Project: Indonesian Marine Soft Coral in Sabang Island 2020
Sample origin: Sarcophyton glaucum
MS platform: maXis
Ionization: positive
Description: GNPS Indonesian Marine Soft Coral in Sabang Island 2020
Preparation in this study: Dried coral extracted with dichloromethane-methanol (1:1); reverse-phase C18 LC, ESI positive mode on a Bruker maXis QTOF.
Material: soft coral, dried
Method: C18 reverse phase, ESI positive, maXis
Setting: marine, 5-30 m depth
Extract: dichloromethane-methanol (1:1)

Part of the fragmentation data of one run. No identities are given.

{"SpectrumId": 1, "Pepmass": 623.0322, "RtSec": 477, "mzs": [289.9275,331.9413,341.1983,351.9517,393.9634,413.9691,415.9655,455.9828,457.9778,475.9897,477.9836,540.0032,541.0059,558.0142,623.0312], "intensities": [53,93,67,51,159,103,102,146,50,164,291,783,88,243,1000]}

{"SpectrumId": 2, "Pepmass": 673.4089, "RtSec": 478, "mzs": [213.0693,255.1194,262.2388,311.1498,339.1465,339.1823,340.1899,341.1967,342.2016,355.1784,356.1854,357.1924,358.1968,371.1727,528.5128,546.5204,671.4207,673.4087], "intensities": [395,175,90,96,112,310,1000,690,109,323,547,425,114,167,95,108,252,700]}

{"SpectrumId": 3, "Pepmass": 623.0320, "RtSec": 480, "mzs": [289.9282,331.9426,341.1971,351.9481,353.9461,393.9631,413.9702,415.9648,455.9818,457.9776,475.9902,477.9857,540.0034,541.0063,558.0159,623.0319], "intensities": [37,71,39,79,39,157,96,100,158,38,186,302,806,86,275,1000]}

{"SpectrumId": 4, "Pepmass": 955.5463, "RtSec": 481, "mzs": [307.2137,347.0859,486.2526,653.3155,654.3177,655.3220,679.3358,705.3508,706.3553,793.4896,794.4922,955.5464], "intensities": [8,6,6,89,28,8,6,28,10,15,6,1000]}

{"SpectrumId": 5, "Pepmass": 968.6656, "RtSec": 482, "mzs": [104.0762,132.0748,314.0870,315.0918,544.3619,545.3644,546.3649,562.3723,563.3747,564.3752,657.5822,968.6659], "intensities": [68,31,90,14,624,245,45,204,76,15,21,1000]}

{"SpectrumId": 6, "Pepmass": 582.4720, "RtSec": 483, "mzs": [81.0359,84.9945,95.0531,109.0713,121.0719,123.0884,137.1059,144.0761,147.0904,157.0252,165.1040,183.1176,239.2203,257.2321,267.1440,268.1478,275.2440,582.4715], "intensities": [23,283,46,14,29,38,41,55,57,173,69,17,49,50,306,57,16,1000]}

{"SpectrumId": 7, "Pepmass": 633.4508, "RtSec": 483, "mzs": [119.0562,121.0720,131.0578,133.0737,145.0750,147.0909,159.0916,161.1090,171.0931,173.1102,175.1254,201.1429,267.1964,285.2071,331.2154,359.2484,631.4334,633.4514], "intensities": [386,323,402,421,377,333,404,439,375,451,282,411,362,321,461,453,282,1000]}

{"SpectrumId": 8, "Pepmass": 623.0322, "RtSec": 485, "mzs": [289.9307,331.9413,338.1723,339.1834,351.9507,393.9631,413.9699,415.9644,455.9821,457.9799,475.9883,477.9846,540.0038,541.0062,558.0133,623.0312], "intensities": [64,81,38,45,74,158,122,115,147,48,177,317,888,98,305,1000]}

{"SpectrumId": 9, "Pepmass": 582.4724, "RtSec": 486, "mzs": [84.9945,95.0532,109.0696,121.0718,123.0883,133.0727,137.1051,144.0743,147.0904,157.0251,159.0915,165.1037,173.1086,239.2195,257.2323,267.1439,268.1488,582.4711], "intensities": [347,68,31,42,42,37,35,62,66,181,40,64,31,45,74,339,54,1000]}

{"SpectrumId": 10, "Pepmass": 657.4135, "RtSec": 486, "mzs": [311.1853,325.1650,338.1755,339.1821,340.1882,341.1980,342.2010,343.2108,355.1780,356.1841,357.1936,358.1962,371.1736,373.1901,654.5674,655.4008,655.5714,657.4132], "intensities": [68,70,51,346,184,1000,192,86,290,79,271,60,73,74,202,268,110,815]}

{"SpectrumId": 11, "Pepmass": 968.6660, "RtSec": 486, "mzs": [104.0755,132.0729,314.0888,315.0890,544.3615,545.3647,546.3677,562.3730,563.3762,564.3745,657.4109,657.5793,968.6656], "intensities": [80,28,91,17,637,210,31,237,72,15,19,18,1000]}

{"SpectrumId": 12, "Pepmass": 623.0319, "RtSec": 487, "mzs": [289.9297,331.9442,339.1816,351.9502,373.9545,393.9631,413.9698,415.9659,455.9824,457.9779,475.9906,477.9849,540.0035,541.0070,558.0137,623.0322], "intensities": [47,78,50,67,41,165,95,94,159,50,169,290,827,83,227,1000]}

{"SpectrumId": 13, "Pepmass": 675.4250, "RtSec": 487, "mzs": [311.1838,317.1589,339.1844,340.1879,341.1982,342.2019,343.1774,343.2142,355.1790,356.1850,357.1929,359.2089,371.1733,373.1898,529.5142,672.4243,673.4109,675.4258], "intensities": [374,294,654,241,901,258,299,544,580,674,581,297,590,255,375,511,801,1000]}

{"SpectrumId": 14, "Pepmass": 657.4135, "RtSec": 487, "mzs": [311.1846,321.2308,325.1658,325.2021,338.1728,339.1821,340.1875,341.1984,342.2018,343.2124,355.1773,356.1815,357.1937,371.1744,654.5674,655.4019,655.5727,657.4152], "intensities": [63,96,67,61,57,271,165,1000,218,61,267,70,142,55,223,205,107,701]}

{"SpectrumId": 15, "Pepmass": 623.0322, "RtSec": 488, "mzs": [289.9293,329.9472,331.9431,339.1819,351.9494,353.9436,373.9561,393.9632,413.9700,415.9663,455.9825,457.9778,475.9907,477.9840,540.0042,541.0082,558.0137,623.0320], "intensities": [54,38,107,45,67,38,38,164,119,109,168,38,161,305,845,92,248,1000]}

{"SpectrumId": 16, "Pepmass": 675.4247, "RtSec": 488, "mzs": [317.1600,339.1815,341.1990,342.2014,343.1794,343.2133,355.1779,356.1856,357.1919,358.1978,359.2096,371.1729,373.1886,529.5131,547.5264,672.4266,673.4110,675.4268], "intensities": [288,673,970,283,211,261,691,951,635,200,252,538,273,265,266,434,1000,879]}

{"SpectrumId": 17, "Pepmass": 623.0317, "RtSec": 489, "mzs": [289.9310,291.9269,331.9420,339.1814,351.9500,353.9479,393.9611,395.9594,413.9696,415.9660,455.9819,457.9771,475.9892,477.9854,540.0032,541.0054,558.0153,623.0327], "intensities": [65,48,118,42,73,59,182,44,142,130,167,53,188,368,858,96,307,1000]}

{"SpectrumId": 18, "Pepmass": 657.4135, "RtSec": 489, "mzs": [311.1843,325.1667,325.2034,327.1819,339.1832,340.1876,341.1982,342.2014,343.2162,355.1785,356.1807,357.1933,371.1745,373.1874,654.5687,655.4030,655.5725,657.4149], "intensities": [92,115,155,148,425,238,535,153,93,379,95,287,149,114,410,397,179,1000]}

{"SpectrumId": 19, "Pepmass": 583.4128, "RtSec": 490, "mzs": [84.9946,105.0388,107.0542,119.0559,121.0727,133.0735,145.0755,147.0905,157.0762,159.0917,171.0928,173.1090,183.0949,185.1105,197.1118,199.1275,209.1120,333.2295], "intensities": [546,635,513,880,645,854,629,726,1000,677,771,703,778,568,582,663,532,540]}

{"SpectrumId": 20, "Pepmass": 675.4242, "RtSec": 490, "mzs": [317.1608,327.1826,339.1825,340.1857,341.1978,342.2023,343.2148,355.1772,356.1841,357.1926,359.2088,371.1732,373.1882,529.5150,547.5249,672.4318,673.4338,675.4282], "intensities": [172,176,610,180,861,253,366,477,414,427,230,443,277,241,259,462,1000,756]}

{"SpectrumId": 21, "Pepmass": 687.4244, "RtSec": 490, "mzs": [275.1120,283.1530,311.1866,327.1823,339.1817,340.1871,341.1639,341.1981,342.2026,355.1779,357.1949,369.1941,370.2014,371.2087,372.2126,387.2037,685.4079,687.4199], "intensities": [72,140,128,207,144,119,76,1000,274,219,137,182,658,493,94,101,146,252]}

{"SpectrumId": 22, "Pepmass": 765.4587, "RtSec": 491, "mzs": [184.0515,185.0553,428.3664,489.2411,490.2457,517.2736,518.2772,765.4588], "intensities": [1000,36,28,94,24,70,22,592]}

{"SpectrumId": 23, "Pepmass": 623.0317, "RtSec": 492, "mzs": [289.9297,331.9435,351.9513,353.9453,355.1782,393.9624,413.9713,415.9656,455.9818,457.9798,475.9883,477.9841,540.0032,541.0074,558.0147,623.0317], "intensities": [43,103,55,40,72,192,114,105,167,60,183,355,906,92,259,1000]}

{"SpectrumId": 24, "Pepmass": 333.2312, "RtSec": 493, "mzs": [81.0354,91.0210,93.0368,95.0533,105.0392,107.0544,119.0565,129.0415,131.0573,133.0753,135.0903,143.0593,145.0750,147.0896,157.0752,159.0916,161.1080,171.0935], "intensities": [243,1000,487,285,708,318,575,191,389,589,212,202,379,275,212,253,295,250]}

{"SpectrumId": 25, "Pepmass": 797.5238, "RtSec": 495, "mzs": [86.0625,104.0755,124.9720,131.0578,132.0732,145.0749,147.0909,157.0788,161.1080,175.1255,184.0516,185.0520,185.1122,333.2307,334.2367,795.4966], "intensities": [23,76,23,25,35,28,24,25,32,28,1000,40,22,109,26,21]}

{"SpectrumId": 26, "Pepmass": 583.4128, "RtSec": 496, "mzs": [84.9952,107.0550,119.0562,121.0728,131.0587,133.0736,135.0887,145.0749,147.0904,157.0770,159.0928,171.0937,173.1098,183.0945,197.1107,199.1280,209.1123,269.1619], "intensities": [1000,540,876,562,523,538,507,617,512,957,568,784,721,662,625,493,557,769]}

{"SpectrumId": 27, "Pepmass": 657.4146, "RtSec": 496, "mzs": [84.9943,310.1785,311.1836,325.2010,339.1816,340.1870,341.1971,342.2037,343.2120,355.1784,356.1826,357.1940,358.1967,371.1734,654.5663,655.4098,655.5692,657.4171], "intensities": [111,174,79,104,1000,280,555,168,112,368,135,336,79,112,474,410,276,618]}

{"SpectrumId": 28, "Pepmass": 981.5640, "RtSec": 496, "mzs": [147.0923,184.0487,310.2180,544.3603,653.3189,654.3202,679.3292,680.3311,681.3380,705.3499,731.3616,819.5016,820.5035,977.6507,978.6151,979.5924,979.6565,981.5624], "intensities": [8,10,7,16,12,8,46,17,8,20,23,11,9,7,8,8,24,1000]}

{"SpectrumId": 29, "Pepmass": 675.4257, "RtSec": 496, "mzs": [262.2385,339.1808,340.1840,341.1991,342.2001,343.2123,355.1775,356.1841,357.1935,359.2075,371.1736,373.1884,389.1843,529.5118,547.5270,672.4277,673.4210,675.4249], "intensities": [165,398,185,1000,227,344,584,311,509,183,452,234,197,277,296,285,959,865]}

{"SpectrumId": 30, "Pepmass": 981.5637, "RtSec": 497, "mzs": [307.2158,347.0864,544.3572,545.3586,623.4061,653.3147,654.3184,679.3290,705.3492,731.3668,732.3644,733.3649,819.5087,820.5074,977.6443,978.6530,979.6273,981.5623], "intensities": [6,5,6,6,7,26,13,12,7,37,13,5,15,7,5,7,11,1000]}

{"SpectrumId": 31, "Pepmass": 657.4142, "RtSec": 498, "mzs": [84.9939,310.1773,325.2014,339.1828,339.2428,340.1877,341.1976,342.2018,343.2145,353.1988,355.1781,356.1807,357.1947,371.1747,654.5671,655.4153,655.5700,657.4146], "intensities": [71,102,113,705,92,203,462,109,83,105,368,70,210,96,554,507,281,1000]}

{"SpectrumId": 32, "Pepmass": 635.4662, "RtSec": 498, "mzs": [105.0380,107.0546,119.0569,121.0719,131.0572,133.0740,135.0894,145.0744,147.0906,171.0933,173.1094,175.1257,185.1118,211.1257,307.2130,311.2247,633.4342,635.4641], "intensities": [325,334,363,329,324,419,366,458,415,358,468,352,353,338,788,379,371,1000]}

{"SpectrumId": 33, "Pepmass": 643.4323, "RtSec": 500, "mzs": [262.2383,264.2532,325.2029,341.1985,353.1983,355.1779,357.1938,358.1958,388.1939,500.4803,502.4941,518.4897,519.4944,520.5073,522.5212,640.4091,641.4180,643.4315], "intensities": [71,49,84,164,53,63,639,132,48,101,66,96,45,103,122,45,1000,550]}

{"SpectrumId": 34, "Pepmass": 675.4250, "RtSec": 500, "mzs": [191.0833,262.2403,339.1808,341.1984,343.1772,343.2144,344.2162,355.1798,357.1925,359.2096,371.1730,529.5165,547.3015,547.5239,548.3065,672.4295,673.4141,675.4260], "intensities": [164,124,292,511,262,727,120,316,316,198,315,134,343,184,118,157,595,1000]}

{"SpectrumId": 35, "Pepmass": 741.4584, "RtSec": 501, "mzs": [184.0512,185.0551,215.1597,307.2135,491.2575,492.2621,555.4933,741.4577], "intensities": [589,31,12,37,288,65,15,1000]}

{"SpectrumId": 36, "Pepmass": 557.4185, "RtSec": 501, "mzs": [93.0372,119.0564,121.0721,131.0583,133.0732,135.0899,147.0909,149.1066,159.0933,173.1096,187.1278,215.1594,233.1719,307.2141,309.2282,465.3664,539.4089,557.4186], "intensities": [230,184,229,192,237,473,451,337,291,222,214,267,201,910,189,195,222,1000]}

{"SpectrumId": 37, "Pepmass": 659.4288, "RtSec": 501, "mzs": [309.1695,310.1770,325.2042,339.1822,340.1866,341.1981,342.2015,343.2130,355.1788,356.1855,357.1926,359.2104,371.1743,373.1887,656.4188,656.5704,657.4179,659.4269], "intensities": [201,188,131,828,239,555,116,171,343,122,377,115,137,140,304,137,826,1000]}

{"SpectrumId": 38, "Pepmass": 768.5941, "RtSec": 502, "mzs": [124.9714,184.0515,185.0546,491.2578,515.2595,765.4584,766.4620,768.5931], "intensities": [23,1000,70,34,36,208,114,76]}

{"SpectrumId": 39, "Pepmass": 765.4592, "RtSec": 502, "mzs": [124.9716,184.0515,185.0544,428.3682,491.2575,515.2581,763.5012,765.4586], "intensities": [23,1000,44,21,33,37,28,234]}

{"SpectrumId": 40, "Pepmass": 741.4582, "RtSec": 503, "mzs": [184.0516,185.0543,307.2137,313.2613,491.2567,493.2733,741.4577], "intensities": [1000,57,24,42,62,34,454]}

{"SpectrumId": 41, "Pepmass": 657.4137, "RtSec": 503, "mzs": [84.9948,309.1699,310.1757,325.2020,339.1824,339.2427,340.1865,341.1980,342.2016,343.1791,355.1784,356.1832,357.1945,371.1746,654.5661,655.4104,655.5704,657.4160], "intensities": [101,170,118,94,1000,88,227,396,118,141,392,132,301,169,636,472,302,678]}

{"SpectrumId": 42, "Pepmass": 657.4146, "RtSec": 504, "mzs": [84.9950,325.1993,327.1801,339.1823,339.2421,340.1880,341.1983,342.2020,343.2101,353.1980,355.1774,356.1844,357.1941,371.1744,654.5654,655.4189,655.5717,657.4182], "intensities": [101,139,122,590,136,127,1000,259,131,224,553,172,289,413,799,361,443,855]}

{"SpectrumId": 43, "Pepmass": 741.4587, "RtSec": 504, "mzs": [124.9714,184.0513,185.0548,313.2622,489.2424,490.2448,491.2571,493.2740,494.2770,741.4578], "intensities": [26,967,50,23,178,35,27,129,36,1000]}

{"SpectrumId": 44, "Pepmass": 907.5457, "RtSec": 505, "mzs": [104.0758,132.0740,184.0525,276.1303,295.1568,315.1877,617.4855,698.4282,699.4267,738.4597,739.4664,741.4610,888.5994,888.7203,904.5964,905.6015,905.7584,907.5427], "intensities": [152,103,113,38,57,46,43,158,86,84,88,75,39,47,145,125,39,1000]}

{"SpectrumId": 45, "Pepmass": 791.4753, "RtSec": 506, "mzs": [104.0760,146.9573,184.0510,305.1965,406.3202,489.2418,490.2457,491.2480,543.2911,544.2955,545.2949,607.5068,731.5016,732.4999,770.5560,788.5571,789.5688,791.4733], "intensities": [6,11,129,12,7,200,49,11,74,24,10,12,48,16,8,8,15,1000]}

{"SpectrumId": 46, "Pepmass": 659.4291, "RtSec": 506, "mzs": [159.0923,327.1781,339.1824,340.1888,341.1976,342.2036,343.2130,355.1782,356.1834,357.1920,359.2086,371.1734,372.1772,373.1883,656.4032,656.5771,657.4189,659.4301], "intensities": [83,97,398,149,586,144,198,385,193,282,150,377,100,122,150,98,1000,660]}

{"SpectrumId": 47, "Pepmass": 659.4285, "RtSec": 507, "mzs": [325.2020,327.1815,339.1831,340.1867,341.1979,342.2017,343.2130,355.1786,356.1842,357.1929,359.2100,371.1743,372.1777,373.1900,656.4246,656.5678,657.4406,659.4303], "intensities": [154,107,335,129,743,163,246,338,148,299,151,347,118,136,133,114,1000,648]}

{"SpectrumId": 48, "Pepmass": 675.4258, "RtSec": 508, "mzs": [317.1612,339.1826,340.1855,341.1973,343.1790,343.2141,355.1778,356.1852,357.1930,359.2103,360.2124,371.1740,373.1871,387.1703,388.1764,672.4409,673.4188,675.4282], "intensities": [411,583,210,643,224,260,502,482,511,771,239,651,329,925,204,326,920,1000]}

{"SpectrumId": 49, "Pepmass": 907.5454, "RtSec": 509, "mzs": [104.0757,184.0503,313.2598,651.2995,652.3036,659.3610,660.3638,698.4272,699.4376,745.4902,904.5997,905.5909,907.5450], "intensities": [6,9,9,27,11,65,20,12,5,15,10,6,1000]}

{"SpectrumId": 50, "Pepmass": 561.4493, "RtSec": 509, "mzs": [109.0708,119.0569,121.0737,131.0585,133.0736,145.0753,147.0916,171.0929,203.1594,213.1440,231.1562,232.1604,239.2188,305.1972,306.2026,313.2619,314.2656,457.2885], "intensities": [62,63,74,61,270,70,158,74,78,312,277,64,60,240,66,1000,265,109]}

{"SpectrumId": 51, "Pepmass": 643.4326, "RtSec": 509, "mzs": [260.2212,262.2378,280.2486,325.2021,327.2183,341.1979,355.1756,357.1933,498.4619,499.4659,500.4805,516.4749,517.4770,518.4902,520.5043,522.5218,641.4174,643.4334], "intensities": [72,53,54,74,51,227,98,85,122,53,95,180,52,96,68,88,276,1000]}

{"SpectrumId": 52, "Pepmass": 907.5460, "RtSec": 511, "mzs": [104.0760,117.0405,121.0744,184.0525,295.1531,311.2411,343.1773,659.3610,660.3646,698.4321,699.4274,767.4770,768.4764,888.7219,904.5975,904.7379,905.5916,907.5458], "intensities": [79,23,24,63,28,23,39,49,28,71,47,174,93,37,51,24,55,1000]}

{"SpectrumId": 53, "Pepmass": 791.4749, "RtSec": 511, "mzs": [104.0754,132.0743,146.9554,161.1089,184.0517,243.0666,333.2313,515.2587,516.2632,517.2738,518.2786,585.5206,607.5066,731.4977,732.5023,788.5663,789.5312,791.4740], "intensities": [26,11,6,7,64,17,9,150,51,141,43,6,6,21,8,8,8,1000]}

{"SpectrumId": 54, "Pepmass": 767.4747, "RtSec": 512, "mzs": [161.1086,184.0514,185.0547,333.2314,491.2576,492.2618,517.2745,518.2776,767.4742], "intensities": [17,604,30,29,189,47,119,35,1000]}

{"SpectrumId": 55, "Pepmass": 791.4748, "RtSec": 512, "mzs": [104.0762,132.0747,161.1089,184.0514,243.0652,333.2316,515.2592,516.2632,517.2730,518.2788,519.2783,607.5038,731.5011,732.5011,788.5876,789.5667,791.4741], "intensities": [15,8,8,44,14,7,155,47,160,39,8,7,16,9,6,5,1000]}

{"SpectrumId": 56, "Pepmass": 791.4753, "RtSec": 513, "mzs": [104.0762,132.0739,146.9555,184.0510,243.0688,333.2374,515.2581,516.2626,517.2732,518.2766,585.5209,607.5059,731.5042,732.4996,772.5727,788.5676,789.5624,791.4751], "intensities": [67,30,30,179,35,15,181,46,176,56,12,18,53,17,25,32,28,1000]}

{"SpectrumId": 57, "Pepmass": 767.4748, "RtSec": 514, "mzs": [184.0515,185.0551,491.2594,517.2761,767.4743], "intensities": [1000,56,25,25,196]}

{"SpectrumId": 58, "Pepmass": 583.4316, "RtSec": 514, "mzs": [95.0528,107.0551,119.0566,121.0720,133.0732,135.0892,145.0761,147.0911,157.0758,159.0919,161.1086,171.0935,173.1088,175.1246,185.1092,197.1115,213.1460,269.2103], "intensities": [548,855,921,720,735,829,710,888,675,1000,739,599,857,667,593,566,677,566]}

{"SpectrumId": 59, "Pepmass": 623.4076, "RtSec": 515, "mzs": [309.2066,310.2103,311.2132,331.9430,337.1665,338.1702,351.9510,393.9629,413.9705,415.9658,455.9832,475.9904,477.9847,540.0045,541.0054,558.0151,623.4056], "intensities": [1000,224,25,29,170,39,22,51,35,36,52,56,90,261,27,82,66]}

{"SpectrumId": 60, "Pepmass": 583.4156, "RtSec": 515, "mzs": [119.0556,121.0725,133.0741,135.0895,145.0749,147.0913,149.1064,157.0768,159.0923,161.1077,171.0941,173.1095,175.1259,183.0949,187.1271,199.1273,269.2119,583.4146], "intensities": [544,628,691,879,628,737,538,591,877,662,651,588,591,523,563,590,829,1000]}

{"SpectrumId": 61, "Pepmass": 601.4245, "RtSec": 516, "mzs": [95.0528,107.0555,119.0561,121.0732,133.0737,135.0894,145.0753,147.0910,149.1073,157.0776,159.0928,171.0943,173.1102,175.1254,213.1449,583.4147,598.5017,601.4264], "intensities": [606,802,702,837,854,877,854,908,656,639,1000,629,709,904,568,597,935,791]}

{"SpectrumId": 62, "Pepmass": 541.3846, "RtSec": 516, "mzs": [256.2481,286.2252,287.2270,304.2347,311.2786,329.1939,343.1832,411.2824,413.2600,427.2750,439.2765,440.2782,441.2843,523.3695,524.3811,539.2905,539.3661,541.3845], "intensities": [77,500,74,198,40,67,43,97,71,43,1000,302,57,140,45,91,244,284]}

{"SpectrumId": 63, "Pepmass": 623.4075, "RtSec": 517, "mzs": [289.9301,309.2064,310.2098,331.9423,337.1666,338.1711,351.9501,393.9633,413.9689,415.9656,455.9814,457.9774,475.9892,477.9839,540.0038,541.0054,558.0151,623.4080], "intensities": [24,1000,215,47,149,46,33,88,55,49,75,31,84,148,352,40,116,63]}

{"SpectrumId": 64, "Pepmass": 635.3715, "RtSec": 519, "mzs": [321.1711,322.1737,323.1776,337.1665,338.1695,339.1823], "intensities": [1000,213,26,204,49,83]}

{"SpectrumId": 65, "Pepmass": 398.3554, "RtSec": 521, "mzs": [72.0088,91.0183,93.0367,95.0551,96.9758,133.0755,142.0958,143.1009,160.1091,161.1139,163.0832,172.9671,173.1095,184.0529,197.1095,199.1252,353.1602,355.1773], "intensities": [50,31,44,52,27,37,1000,79,444,114,31,28,31,37,34,27,29,35]}

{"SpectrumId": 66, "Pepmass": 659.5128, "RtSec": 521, "mzs": [179.0817,262.2377,263.2414,296.2456,339.1825,340.1866,341.1969,355.1776,357.1939,371.1718,486.4639,516.4749,517.4777,534.4852,535.4886,656.4213,656.5708,657.4173], "intensities": [167,673,136,138,322,91,212,214,171,144,99,801,341,1000,359,78,100,562]}

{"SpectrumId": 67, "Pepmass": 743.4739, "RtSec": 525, "mzs": [184.0511,185.0549,307.2147,309.2285,313.2610,428.3674,489.2514,491.2577,492.2614,493.2737,494.2771,495.2894,561.4489,740.4832,740.5742,741.4820,741.5587,743.4740], "intensities": [278,13,11,27,17,25,9,150,51,120,32,18,8,13,14,11,8,1000]}

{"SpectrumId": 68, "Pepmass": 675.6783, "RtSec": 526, "mzs": [165.0681,301.1660,325.2017,333.1925,339.1833,341.1985,342.2023,343.1763,343.2123,355.1783,357.1937,371.1762,371.2103,530.5235,548.5378,672.3997,672.4530,673.4421], "intensities": [358,291,310,368,421,789,254,249,220,219,311,437,214,248,256,208,236,1000]}

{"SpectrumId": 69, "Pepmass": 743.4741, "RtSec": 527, "mzs": [124.9722,184.0517,185.0547,355.1764,428.3664,491.2565,493.2722,681.4733,682.4857,740.5541,741.4786,741.5562,743.4725], "intensities": [23,1000,56,22,52,53,35,42,26,61,25,30,325]}

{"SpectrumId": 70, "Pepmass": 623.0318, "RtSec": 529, "mzs": [84.9950,289.9292,309.2072,323.1867,331.9420,351.9513,353.9450,393.9631,413.9680,415.9648,455.9819,457.9787,475.9880,477.9849,540.0039,541.0076,558.0147,623.0316], "intensities": [54,52,58,56,108,56,51,183,133,124,149,50,172,314,826,101,252,1000]}

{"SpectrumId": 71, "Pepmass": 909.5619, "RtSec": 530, "mzs": [104.0757,184.0509,313.2623,497.3084,653.3130,654.3225,659.3632,660.3663,661.3677,747.5001,907.5981,909.5606], "intensities": [7,6,10,6,25,6,59,20,6,9,5,1000]}

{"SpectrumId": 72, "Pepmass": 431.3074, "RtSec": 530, "mzs": [84.9952,95.0518,107.0555,119.0576,124.9738,161.1094,163.0872,165.0677,166.0687,183.0084,187.1286,197.1098,223.1319,281.2158,428.4195,429.2705,429.3025,431.3058], "intensities": [25,13,19,18,14,14,13,236,12,14,14,13,13,12,13,13,23,1000]}

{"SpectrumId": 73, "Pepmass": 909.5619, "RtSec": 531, "mzs": [104.0767,184.0516,313.2609,653.3164,654.3196,659.3635,660.3676,747.5051,748.5146,892.6427,909.5611], "intensities": [6,5,9,27,10,67,26,13,6,7,1000]}

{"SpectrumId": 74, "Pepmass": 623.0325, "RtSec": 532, "mzs": [84.9939,121.0727,187.1275,269.9236,289.9286,331.9426,351.9486,393.9619,413.9691,415.9651,455.9811,457.9763,475.9874,477.9851,540.0042,541.0079,558.0151,623.0312], "intensities": [73,48,42,39,45,93,59,173,131,127,162,48,169,320,833,91,268,1000]}
